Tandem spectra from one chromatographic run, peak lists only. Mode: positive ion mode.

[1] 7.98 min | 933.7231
184.0734 = 9
759.5472 = 3
759.5817 = 10
759.6448 = 2
789.6933 = 3
802.6835 = 7
835.6655 = 13
851.7133 = 2
874.6480 = 3
874.6737 = 4
875.6711 = 69
876.6600 = 6
876.7002 = 5
933.7134 = 100

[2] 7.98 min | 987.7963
184.0730 = 13
813.6830 = 93
987.7908 = 100

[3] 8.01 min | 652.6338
59.0636 = 12
236.2390 = 2
239.2338 = 3
263.2370 = 3
353.2726 = 5
355.2845 = 40
355.3206 = 4
379.2847 = 15
407.3182 = 7
435.3415 = 12
491.4173 = 2
519.4496 = 6
547.4791 = 15
575.5020 = 12
575.5338 = 3
576.5872 = 5
603.5222 = 2
617.5098 = 3
617.5457 = 12
617.5768 = 3
634.6161 = 10
652.6334 = 100

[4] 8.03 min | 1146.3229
221.0838 = 1
267.0002 = 2
281.0506 = 4
295.1054 = 1
297.0795 = 1
341.0197 = 4
355.0712 = 14
369.1256 = 1
371.1011 = 12
415.0371 = 1
429.0873 = 13
445.1212 = 9
503.1083 = 4
519.1382 = 2
577.1149 = 1
799.1818 = 1
873.2057 = 1
876.6977 = 1
1095.2378 = 1
1111.2883 = 14
1146.3260 = 100

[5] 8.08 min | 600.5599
299.2574 = 6
301.1353 = 4
313.2690 = 17
327.2907 = 20
341.2976 = 3
369.3576 = 4
383.3092 = 4
439.3709 = 6
565.5154 = 100
583.4973 = 3
583.5436 = 6
600.5626 = 78

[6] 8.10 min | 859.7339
184.0729 = 15
801.6835 = 100
859.7330 = 28

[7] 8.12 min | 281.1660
149.0229 = 59
150.0267 = 77
151.0279 = 100
206.0876 = 7
207.0914 = 16
281.1646 = 19

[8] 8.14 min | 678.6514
59.0622 = 6
261.2245 = 2
262.2594 = 1
280.2578 = 2
379.2837 = 8
381.3023 = 14
383.3150 = 7
407.3016 = 1
407.3279 = 2
461.3575 = 4
491.4240 = 1
573.4998 = 1
580.5383 = 12
601.5248 = 9
602.5788 = 5
643.5526 = 3
660.6255 = 2
661.4302 = 2
661.4550 = 2
661.5317 = 2
661.5558 = 4
678.6467 = 100

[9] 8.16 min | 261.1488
98.9756 = 100
99.9828 = 6
135.0701 = 7
140.0019 = 14
140.9920 = 11
141.0102 = 23
158.9991 = 4
159.0329 = 11
159.9958 = 25
160.0357 = 55
201.0193 = 17
201.0419 = 17

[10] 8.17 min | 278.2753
98.9754 = 6
121.0310 = 4
149.0230 = 100
158.0125 = 10
205.0871 = 17

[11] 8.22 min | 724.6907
59.0619 = 12
361.2751 = 6
495.2721 = 12
496.2693 = 6
551.3165 = 4
551.3411 = 3
552.3307 = 19
577.5248 = 4
607.3789 = 3
608.3658 = 7
608.4026 = 18
609.3742 = 5
643.5258 = 3
663.4404 = 3
664.4620 = 82
664.5105 = 3
665.4459 = 3
666.6214 = 6
689.5067 = 4
707.5148 = 4
722.2907 = 3
724.6898 = 100

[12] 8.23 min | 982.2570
223.0628 = 1
266.9987 = 2
281.0524 = 4
297.0812 = 2
341.0183 = 5
355.0695 = 15
371.1018 = 17
415.0374 = 1
429.0876 = 7
445.1189 = 12
503.1075 = 2
519.1363 = 3
808.5888 = 1
922.6508 = 1
965.7653 = 1
982.2563 = 100

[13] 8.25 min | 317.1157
236.2521 = 5
256.9677 = 15
275.1648 = 4
282.2517 = 4
299.1881 = 3
300.2645 = 1
317.1149 = 100

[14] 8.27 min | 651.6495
59.0593 = 2
59.0670 = 2
250.2509 = 2
261.1078 = 6
265.2636 = 2
301.1394 = 2
616.5311 = 2
616.5662 = 6
616.6442 = 5
633.5935 = 4
633.6265 = 13
633.6453 = 3
651.6459 = 100

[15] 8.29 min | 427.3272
104.1110 = 2
118.9191 = 2
162.9477 = 18
163.9479 = 2
185.1178 = 5
222.0210 = 7
264.2667 = 15
265.2658 = 3
297.2321 = 2
315.2493 = 4
383.1660 = 1
418.3227 = 31
418.8222 = 9
427.3290 = 100

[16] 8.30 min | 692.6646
59.0634 = 6
301.1405 = 11
302.1429 = 7
413.2655 = 32
414.2675 = 36
577.5245 = 6
616.6014 = 2
616.6204 = 1
674.6129 = 4
674.6516 = 5
675.4710 = 1
692.6638 = 100

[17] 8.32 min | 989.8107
184.0726 = 14
815.6989 = 100
989.8105 = 91

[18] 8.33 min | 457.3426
162.9461 = 13
222.0154 = 3
264.2689 = 9
418.3226 = 19
418.8237 = 14
427.3275 = 100
427.8315 = 51
428.3289 = 6
457.3426 = 8

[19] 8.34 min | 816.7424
125.0003 = 5
184.0736 = 100
185.0767 = 31
758.5729 = 3
798.6920 = 15
814.0982 = 6

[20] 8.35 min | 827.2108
184.0732 = 100
185.0771 = 3
654.6178 = 9
655.6192 = 10
768.5943 = 4
778.6098 = 24
779.6123 = 22
809.7012 = 4
815.7023 = 70
816.7053 = 79
817.7005 = 17

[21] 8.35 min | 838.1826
654.6174 = 21
655.6201 = 48
778.6096 = 31
779.6121 = 100
838.1818 = 5

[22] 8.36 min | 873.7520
184.0734 = 13
815.7001 = 100
873.7487 = 21

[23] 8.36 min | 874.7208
184.0731 = 15
815.5919 = 15
815.6984 = 8
816.7037 = 100

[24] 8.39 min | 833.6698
184.0728 = 3
615.6198 = 1
632.6312 = 1
650.5186 = 3
650.5782 = 4
670.6351 = 1
774.5085 = 3
774.5724 = 6
775.6174 = 1
790.5910 = 1
798.6653 = 5
804.1190 = 1
804.6323 = 1
815.7040 = 1
816.6890 = 1
829.5823 = 1
829.7027 = 1
830.5881 = 1
831.0070 = 1
833.6607 = 100

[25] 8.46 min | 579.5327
301.1404 = 100
579.5314 = 86

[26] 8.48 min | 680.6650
59.0628 = 12
381.3014 = 5
383.3144 = 12
407.3160 = 10
439.2009 = 5
495.2663 = 21
547.4697 = 3
551.3276 = 23
575.5037 = 11
604.6005 = 4
607.3892 = 35
663.4536 = 100
680.6641 = 98

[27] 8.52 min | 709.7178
59.0652 = 2
86.0739 = 1
88.1135 = 21
236.2372 = 3
411.3547 = 2
604.5897 = 8
604.6198 = 4
622.5884 = 3
622.6202 = 10
649.5090 = 1
709.7162 = 100

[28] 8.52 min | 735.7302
59.0624 = 2
86.0736 = 1
88.1127 = 20
130.1001 = 1
184.0775 = 3
262.2523 = 3
264.2722 = 3
282.2882 = 5
339.2891 = 3
369.3505 = 1
630.6081 = 10
630.6378 = 6
648.6010 = 2
648.6431 = 6
677.6328 = 2
701.5516 = 1
718.5204 = 3
718.5649 = 1
735.7291 = 100

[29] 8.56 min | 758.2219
147.0648 = 2
184.0731 = 22
207.0330 = 2
221.0844 = 3
266.9983 = 1
281.0508 = 17
282.2766 = 1
283.2781 = 1
295.1023 = 1
326.9708 = 1
341.0185 = 8
355.0703 = 5
361.2734 = 1
362.2806 = 1
399.0108 = 1
415.0381 = 5
429.0875 = 8
503.1086 = 12
741.5295 = 2
756.1448 = 1
758.2225 = 100

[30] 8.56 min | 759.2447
147.0637 = 5
184.0730 = 100
185.0757 = 14
207.0347 = 10
221.0832 = 9
222.0933 = 6
281.0518 = 58
282.0528 = 35
326.9666 = 6
341.0197 = 23
342.0197 = 25
355.0699 = 15
356.0697 = 10
356.0848 = 6
415.0369 = 9
416.0334 = 19
429.0895 = 20
430.0903 = 32
503.1037 = 27
504.1082 = 56
742.2136 = 4
756.7745 = 5

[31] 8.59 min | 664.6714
59.0627 = 7
264.2701 = 3
278.2844 = 9
279.2842 = 10
280.2916 = 8
370.3538 = 5
383.1453 = 3
384.1475 = 6
439.2045 = 8
440.2043 = 14
495.2637 = 18
496.2692 = 48
551.3306 = 14
552.3337 = 46
607.3870 = 4
608.3928 = 56
628.6089 = 4
628.6412 = 4
629.5322 = 12
629.5668 = 4
646.6389 = 67
664.6624 = 100

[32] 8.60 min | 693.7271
88.1112 = 22
301.1338 = 10
302.1401 = 12
303.1461 = 14
337.2719 = 6
339.2893 = 8
340.2896 = 6
396.3532 = 7
413.2544 = 20
414.2663 = 54
415.2717 = 45
578.5357 = 5
579.5317 = 45
606.6158 = 4
606.6506 = 4
630.6177 = 18
631.6136 = 6
658.5892 = 80
675.6462 = 12
676.5751 = 10
676.6166 = 15
693.7189 = 100

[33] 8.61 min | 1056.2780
223.0624 = 1
266.9984 = 2
281.0508 = 3
297.0808 = 1
341.0176 = 4
355.0684 = 13
371.1003 = 15
415.0382 = 1
429.0885 = 7
445.1185 = 10
503.1073 = 2
519.1336 = 2
605.5490 = 1
1056.2773 = 100

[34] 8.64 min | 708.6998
59.0635 = 6
88.1103 = 1
334.2810 = 1
386.3499 = 1
387.3550 = 2
408.3222 = 2
410.3349 = 3
411.3368 = 3
413.3466 = 2
429.2374 = 2
435.3362 = 2
548.4542 = 3
549.4974 = 2
593.5013 = 1
593.5316 = 2
603.5345 = 2
607.3829 = 2
650.6342 = 1
691.4691 = 2
691.5113 = 2
691.5748 = 6
708.6967 = 100

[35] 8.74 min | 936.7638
597.4902 = 4
599.5014 = 14
601.5157 = 4
621.4781 = 6
658.6152 = 68
851.6946 = 3
878.6940 = 8
901.7280 = 100
919.7452 = 3
933.7509 = 4

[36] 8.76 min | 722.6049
59.0633 = 6
319.2246 = 4
369.3514 = 100
370.3548 = 4
579.3622 = 4
607.5707 = 7
687.5760 = 8
705.4973 = 22
705.5755 = 9
722.6021 = 44

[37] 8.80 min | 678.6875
59.0622 = 7
133.0837 = 2
147.1162 = 1
247.2018 = 4
280.2706 = 1
291.2444 = 1
335.2477 = 1
369.3521 = 11
580.5374 = 19
620.6218 = 2
620.6396 = 1
643.5394 = 7
643.5765 = 9
660.5953 = 2
660.6675 = 9
661.3591 = 1
661.4281 = 2
661.4609 = 10
661.6270 = 3
676.3374 = 2
678.6800 = 100

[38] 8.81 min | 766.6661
88.1119 = 29
102.1249 = 13
103.1316 = 5
133.0857 = 5
184.0729 = 29
197.1009 = 4
291.2234 = 4
467.3938 = 10
579.5402 = 11
581.5329 = 25
581.5660 = 16
583.5431 = 5
603.5427 = 4
625.5208 = 17
665.4561 = 4
684.6103 = 6
705.4637 = 8
706.5266 = 12
707.5233 = 8
749.4810 = 11
749.5190 = 4
766.6609 = 100

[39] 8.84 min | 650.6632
252.2671 = 5
264.2689 = 43
282.2791 = 8
602.6234 = 4
614.6239 = 14
632.6341 = 100

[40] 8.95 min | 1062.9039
413.2639 = 12
672.6246 = 100
1062.8949 = 71

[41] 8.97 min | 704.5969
161.1330 = 3
184.0712 = 6
243.2099 = 4
301.2125 = 5
367.3322 = 7
369.3494 = 100
669.5583 = 17

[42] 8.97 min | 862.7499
261.2210 = 5
545.4542 = 8
549.4876 = 24
571.4702 = 11
573.4843 = 8
599.5037 = 9
809.6883 = 5
809.7178 = 4
827.7080 = 100
862.7420 = 70

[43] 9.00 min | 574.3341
149.0230 = 45
205.0851 = 32
279.1589 = 100
296.1874 = 6
574.3384 = 7

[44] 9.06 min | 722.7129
59.0625 = 12
147.1161 = 2
257.2279 = 2
369.3498 = 45
397.2813 = 2
398.2717 = 4
423.3388 = 3
425.3591 = 10
449.3585 = 6
463.3702 = 5
547.4741 = 3
561.4832 = 5
575.5014 = 5
589.5190 = 2
607.5597 = 3
646.6350 = 3
671.5797 = 4
687.5927 = 2
704.6188 = 2
705.4641 = 2
705.4986 = 6
722.7061 = 100

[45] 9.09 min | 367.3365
88.1130 = 100
89.1162 = 35
145.1016 = 5
159.1158 = 3
247.2436 = 3
322.3103 = 5
367.3358 = 64

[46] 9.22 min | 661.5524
147.1223 = 3
161.1333 = 4
175.1492 = 4
189.1663 = 3
219.1725 = 4
233.2254 = 3
265.2781 = 4
275.1972 = 4
278.2815 = 4
279.2869 = 4
292.3027 = 5
293.2129 = 25
293.3017 = 6
301.1415 = 4
361.3559 = 7
369.3503 = 100
383.3370 = 4
626.6088 = 6
640.6266 = 15
641.6183 = 5
643.6408 = 79
661.5562 = 58

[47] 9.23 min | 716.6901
59.0629 = 14
337.2660 = 1
429.3121 = 1
681.5821 = 1
699.5959 = 8
714.3481 = 1
714.4014 = 1
716.6910 = 100

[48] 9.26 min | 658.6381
360.3518 = 16
640.6290 = 100
658.6409 = 14

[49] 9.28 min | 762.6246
184.0724 = 4
263.2383 = 3
463.3777 = 55
465.3937 = 100
467.4090 = 18
489.3939 = 13
491.4097 = 35
517.4232 = 22
519.4416 = 14
545.4561 = 32
547.4718 = 12
573.4874 = 32
575.5005 = 15
601.5192 = 56
680.6190 = 41
727.6331 = 3
745.6304 = 25

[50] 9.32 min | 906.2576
147.0653 = 1
207.0315 = 1
221.0836 = 4
267.0001 = 1
281.0508 = 5
295.1031 = 1
341.0178 = 6
355.0700 = 14
400.9842 = 1
415.0372 = 1
429.0892 = 21
489.0522 = 1
503.1070 = 2
577.1254 = 1
651.1456 = 1
889.2320 = 2
906.2592 = 100

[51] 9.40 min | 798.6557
102.1265 = 1
113.1329 = 1
149.0227 = 4
161.1337 = 1
167.0346 = 1
184.0722 = 3
261.1494 = 1
279.1563 = 2
391.2842 = 21
499.3696 = 2
501.3918 = 5
520.5045 = 1
525.3903 = 8
527.4172 = 1
575.5023 = 20
577.5233 = 5
680.6180 = 1
713.5789 = 1
713.6038 = 1
780.6945 = 1
793.6394 = 1
798.6525 = 100

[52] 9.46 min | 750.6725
88.1127 = 19
451.3798 = 5
453.3927 = 6
463.3806 = 2
465.3946 = 1
477.3922 = 7
479.4113 = 4
491.4096 = 2
493.4262 = 4
505.4262 = 2
507.4382 = 1
521.4545 = 2
533.4623 = 1
549.4874 = 16
561.4891 = 3
563.5038 = 2
575.5038 = 3
577.5123 = 1
589.5171 = 1
591.5369 = 1
603.5384 = 1
750.6664 = 100

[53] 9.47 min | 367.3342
88.1130 = 100
89.1163 = 36
322.3119 = 4
367.3336 = 27

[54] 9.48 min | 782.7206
88.1114 = 15
184.0717 = 100
523.4657 = 5
523.4860 = 7
551.5012 = 63
577.5197 = 6
599.4903 = 9
723.4750 = 13
723.5073 = 5
782.7245 = 93

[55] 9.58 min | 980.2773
147.0648 = 1
207.0319 = 1
221.0836 = 4
266.9990 = 1
281.0508 = 10
295.1027 = 2
341.0173 = 5
355.0700 = 10
369.1211 = 1
400.9844 = 1
415.0364 = 3
429.0886 = 16
489.0554 = 1
503.1078 = 13
725.1633 = 1
963.2513 = 3
977.1506 = 1
980.2788 = 100

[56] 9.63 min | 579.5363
301.1402 = 100
579.5322 = 21

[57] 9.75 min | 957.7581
59.0627 = 100
88.1132 = 85
795.8148 = 27
872.6639 = 26
872.7092 = 39
875.7031 = 88
880.7240 = 24
880.7666 = 38
897.6564 = 83
897.7011 = 59
899.7037 = 59
899.7442 = 31
954.7526 = 23

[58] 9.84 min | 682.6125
367.3370 = 13
369.3506 = 100
385.3442 = 5
552.3260 = 4
609.3945 = 6
665.4587 = 28
682.6114 = 42

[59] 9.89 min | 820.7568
519.4416 = 21
520.4440 = 61
521.4506 = 89
522.4598 = 100
523.4633 = 100
524.4716 = 7
525.4796 = 6
545.4573 = 10
546.4594 = 35
547.4662 = 47
548.4755 = 33
549.4778 = 39
573.4884 = 9
574.4905 = 33
575.4950 = 47
576.5070 = 23
577.5097 = 32
601.5179 = 11
602.5231 = 49
603.5245 = 81
785.6849 = 8
803.7021 = 37

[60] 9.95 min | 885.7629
59.0630 = 12
587.4936 = 1
868.7297 = 2
882.8337 = 1
882.9279 = 1
885.7556 = 100

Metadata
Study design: Untargeted lipidomics compares hepatic lipid profiles of wild type and knockout mice fed a high fat diet for 10 weeks. Each sample pooled liver tissue from three mice of the same group.
Sample: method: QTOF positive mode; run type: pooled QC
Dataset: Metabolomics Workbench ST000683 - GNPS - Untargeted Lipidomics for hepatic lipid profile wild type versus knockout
